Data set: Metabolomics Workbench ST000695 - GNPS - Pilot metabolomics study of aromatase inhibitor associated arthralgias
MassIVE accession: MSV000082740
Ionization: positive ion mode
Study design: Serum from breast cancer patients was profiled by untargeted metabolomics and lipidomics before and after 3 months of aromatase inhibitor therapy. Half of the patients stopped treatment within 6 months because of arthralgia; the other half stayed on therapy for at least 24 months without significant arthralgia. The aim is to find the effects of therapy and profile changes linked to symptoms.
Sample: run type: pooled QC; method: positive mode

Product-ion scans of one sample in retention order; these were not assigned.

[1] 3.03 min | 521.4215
# minor (≤ 15 %)
503.334 195.035 184.073 223.172 486.404 485.392 121.101 504.371 468.384 391.344 401.268 59.063 504.427 468.407 503.388 467.385 392.282 185.076 480.323 426.322 173.094 133.100 280.224 457.421 416.856 101.059 375.358 349.304 265.215
# major (> 15 %)
521.417 503.413 504.404

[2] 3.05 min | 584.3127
# minor (≤ 15 %)
483.198 371.233 567.444 231.078 567.463 390.066 107.051 524.237 567.388 195.037 549.446 220.175 253.129 133.088
# major (> 15 %)
584.310 539.252 159.081

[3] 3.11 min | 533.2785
# minor (≤ 15 %)
120.090 399.210 412.180 413.189 133.063 263.128 515.439 398.206 244.104 134.065 121.094 111.047 265.134 264.125 308.123 264.139 145.101 91.056 236.144 235.151 473.315 436.376 413.203 103.056 117.068
# major (> 15 %)
533.282 119.086

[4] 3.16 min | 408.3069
# minor (≤ 15 %)
406.296 81.020 149.021 150.090 220.164 164.104 178.120 195.121 206.156 94.029 391.285 248.158 136.072 192.131 133.087 249.169 406.282 167.036 222.178
# major (> 15 %)
250.176 408.311 221.176 266.173 362.304

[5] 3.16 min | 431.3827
# minor (≤ 15 %)
173.133 228.194 193.158 116.970 95.088 165.087 163.145 312.288 134.979 113.093 81.075 149.131 107.086
# major (> 15 %)
431.384 237.083 195.036 244.191

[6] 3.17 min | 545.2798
# minor (≤ 15 %)
379.095 379.121 165.033
# major (> 15 %)
435.169 545.277 229.002 183.043

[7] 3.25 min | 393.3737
# minor (≤ 15 %)
376.252 393.372 358.221 340.199 217.014 265.181 358.279 376.230 375.347 193.162 167.032 235.203 97.099 376.190 306.928
# major (> 15 %)
352.310 351.308 149.022

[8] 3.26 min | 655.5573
# minor (≤ 15 %)
526.179 581.242 525.175
# major (> 15 %)
638.304 582.245 655.560

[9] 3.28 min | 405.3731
# minor (≤ 15 %)
364.229 345.212 323.231 60.065 323.254 209.156 59.065 345.223 307.271 293.247
# major (> 15 %)
405.372 323.219 370.270 352.253

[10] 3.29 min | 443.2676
# minor (≤ 15 %)
327.221 359.244 401.252
# major (> 15 %)
323.226 443.267 341.235 383.244 309.209

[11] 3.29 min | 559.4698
# minor (≤ 15 %)
541.450 523.181 501.337 203.177 291.225 145.105 542.300 59.061
# major (> 15 %)
559.470

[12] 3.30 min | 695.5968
# minor (≤ 15 %)
635.457 580.535 411.043 217.017
# major (> 15 %)
351.307 695.599

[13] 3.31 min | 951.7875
# minor (≤ 15 %)
607.496 891.767
# major (> 15 %)
667.516 951.786

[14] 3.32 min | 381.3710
# minor (≤ 15 %)
173.093 328.234 260.959 95.082 59.063 163.146 59.071
# major (> 15 %)
381.374 323.221 341.226 364.285 364.252 364.314 363.359 195.040 149.019 345.349

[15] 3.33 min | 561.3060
# minor (≤ 15 %)
367.280 525.453 501.290 543.482 519.282
# major (> 15 %)
217.017 561.310

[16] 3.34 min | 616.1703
# minor (≤ 15 %)
300.263 195.044 281.252 196.042
# major (> 15 %)
616.174 557.165

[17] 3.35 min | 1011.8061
# minor (≤ 15 %)
951.780 951.810 685.522 653.514 951.737 309.209 727.475
# major (> 15 %)
667.518 1011.810 727.540

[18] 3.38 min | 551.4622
# minor (≤ 15 %)
479.429 217.018 534.440 195.034 534.397 506.418 491.329 371.165 119.082 515.467 497.447 491.248 175.146 265.228 413.320 255.230 509.341 218.021 477.069 471.344 431.150 417.371 415.361 253.222 249.180
# major (> 15 %)
533.460 534.285 497.429 471.364

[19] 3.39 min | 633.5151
# minor (≤ 15 %)
59.062 616.186 571.180 349.247 195.035 534.330 498.163 616.163 597.448 595.422 451.174 367.252 573.374 439.249 328.183 511.141 253.092 349.233 556.150 439.320 351.311 573.269 573.313 573.352
# major (> 15 %)
633.513

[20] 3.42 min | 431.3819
# minor (≤ 15 %)
244.191 228.195 175.145 198.188 244.251 116.965 211.167 312.298 181.156 163.149 317.319 161.037 193.156 208.169 226.179 414.315 147.114 107.087 386.337 227.167 59.064 343.022 330.239 111.120 97.102 173.136 229.225 227.187 93.067
# major (> 15 %)
431.384 237.084 195.036

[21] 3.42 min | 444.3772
# minor (≤ 15 %)
324.230 427.311 342.235 384.242 399.256
# major (> 15 %)
444.377 59.063

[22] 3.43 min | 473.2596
# minor (≤ 15 %)
59.062 279.091 237.075 237.093 353.227 88.077 392.893 152.992 134.985 279.108 116.970
# major (> 15 %)
473.263 195.035

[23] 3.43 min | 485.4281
# minor (≤ 15 %)
195.038 283.242 83.092 323.222 382.366 59.063 101.059 467.390 465.256 384.224 365.249 268.298 305.239
# major (> 15 %)
324.227 100.115 485.431 342.242 384.255 326.285 341.241 443.254 468.353 444.276 444.250 468.327 432.387 468.394

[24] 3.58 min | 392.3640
# minor (≤ 15 %)
375.348 167.034 71.089 280.164 256.268 279.158 57.073 375.103
# major (> 15 %)
149.024 150.026 392.366 59.064

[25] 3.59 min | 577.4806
# minor (≤ 15 %)
463.378 195.036 120.090 398.199 263.127 279.230 560.292 523.449 435.352 405.367 560.473 133.064 531.280 264.125 443.410 431.352 165.089 412.176 265.219 319.271 449.375 308.119 134.068 427.343 415.363
# major (> 15 %)
577.476 532.273 559.468 391.356 119.085 541.464

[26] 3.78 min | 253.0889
# minor (≤ 15 %)
253.092 134.978 152.991
# major (> 15 %)
195.036 116.968 59.063

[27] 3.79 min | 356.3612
# minor (≤ 15 %)
298.304 253.140
# major (> 15 %)
59.063 356.359 339.338

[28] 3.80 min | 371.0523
# minor (≤ 15 %)
116.976 177.136 83.048
# major (> 15 %)
195.036 371.052 329.003 310.997 59.062 116.965

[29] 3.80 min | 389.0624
# minor (≤ 15 %)
389.065 134.979
# major (> 15 %)
195.036 116.968 371.055

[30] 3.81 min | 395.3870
# minor (≤ 15 %)
378.288 71.084 196.128 81.072 59.061
# major (> 15 %)
395.389 274.922 267.194 135.119 177.161

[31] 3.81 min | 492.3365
# minor (≤ 15 %)
116.969 419.263 457.320 86.097
# major (> 15 %)
492.343 195.035 363.176 475.294 419.234 307.108 251.042 257.192

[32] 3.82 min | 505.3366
# minor (≤ 15 %)
496.884 133.085 338.226 177.113 89.063 196.032 195.030 496.864
# major (> 15 %)
505.338 59.062

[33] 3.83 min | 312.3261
# minor (≤ 15 %)
295.194 58.068 277.147 57.073 158.153 60.085 221.220 221.118 102.091
# major (> 15 %)
312.327 118.087 256.261

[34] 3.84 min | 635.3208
# minor (≤ 15 %)
523.202 467.134 219.175 361.092 271.205 411.092 279.112 241.196 223.057 163.110 417.158 594.124 361.112 59.064 575.298
# major (> 15 %)
635.326 579.262

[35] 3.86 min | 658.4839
# minor (≤ 15 %)
598.424 459.258 133.089 623.440 133.063 622.449 641.456
# major (> 15 %)
658.490 177.091

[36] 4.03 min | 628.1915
# minor (≤ 15 %)
341.018 429.089 266.999 593.161 297.082 611.325 611.156 299.065 207.032 241.072
# major (> 15 %)
371.100 355.069 628.194 445.118 223.064 281.049

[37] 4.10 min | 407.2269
# minor (≤ 15 %)
241.057 223.066 390.271 71.087 199.014 69.077 57.075 390.291 365.247 326.235 287.272 224.065 214.957
# major (> 15 %)
182.979 136.973 164.967 195.037 295.098 407.231 222.878 346.996 108.981

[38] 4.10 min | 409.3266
# minor (≤ 15 %)
167.033 280.160 168.037 279.158 71.087 113.134 262.152
# major (> 15 %)
149.023 392.286 150.026 409.327

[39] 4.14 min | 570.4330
# minor (≤ 15 %)
371.206 489.464 517.456 133.064 553.475 535.472 507.471 499.449
# major (> 15 %)
570.434 177.090

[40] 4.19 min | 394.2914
# minor (≤ 15 %)
59.062 168.033 282.153 359.307 57.074 281.168 251.003 232.981 377.257 204.900 195.130 264.164 113.135 195.030 151.053
# major (> 15 %)
150.029 394.296 151.027 149.023 152.032 195.119 169.038 377.324 293.006 170.042 71.087 167.035
